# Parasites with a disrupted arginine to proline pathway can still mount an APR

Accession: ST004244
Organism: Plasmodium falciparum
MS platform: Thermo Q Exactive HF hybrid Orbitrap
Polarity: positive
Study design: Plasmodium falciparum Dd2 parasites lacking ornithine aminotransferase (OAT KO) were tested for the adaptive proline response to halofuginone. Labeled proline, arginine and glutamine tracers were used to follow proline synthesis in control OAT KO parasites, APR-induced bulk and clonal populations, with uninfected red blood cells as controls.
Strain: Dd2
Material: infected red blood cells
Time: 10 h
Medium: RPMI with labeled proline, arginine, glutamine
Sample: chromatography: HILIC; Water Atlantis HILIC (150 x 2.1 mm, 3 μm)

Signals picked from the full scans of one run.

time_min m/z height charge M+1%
6.52 351.271 1.0e6 - -
6.52 194.115 6.5e5 - -
6.52 248.200 1.8e6 1 18
6.52 376.283 1.5e6 1 24
6.52 294.205 1.4e6 1 19
6.52 234.185 1.4e6 1 17
6.52 124.087 3.1e6 - -
6.52 165.113 1.4e6 - -
6.52 143.118 1.2e6 - -
6.52 101.071 6.2e5 - -
6.53 385.378 1.6e6 1 26
6.53 130.159 1.2e6 - -
6.53 102.128 8.8e5 - -
6.54 100.075 2.9e6 - -
6.54 141.000 5.5e5 - -
6.54 231.116 4.7e5 - -
6.54 158.027 1.5e6 - -
6.55 146.980 5.5e5 - -
6.55 100.075 2.9e6 - -
6.56 143.118 1.3e6 - -
6.56 196.169 3.0e6 - -
6.56 102.128 8.4e5 - -
6.56 100.075 3.0e6 - -
6.57 100.112 7.5e5 - -
6.58 165.113 1.3e6 - -
6.58 143.118 1.3e6 - -
6.58 74.096 1.2e6 - -
6.58 172.133 6.9e5 - -
6.59 144.982 1.3e6 - -
6.59 198.185 4.0e6 - -
6.59 520.332 1.7e6 1 22
6.59 156.138 4.9e5 - -
6.59 100.112 8.4e5 1 7
6.59 171.149 6.3e5 - -
6.60 197.173 4.1e5 - -
6.61 232.190 1.8e6 - -
6.62 195.088 7.4e5 - -
6.62 141.000 5.4e5 - -
6.62 155.154 4.7e5 - -
6.62 196.169 2.8e6 - -
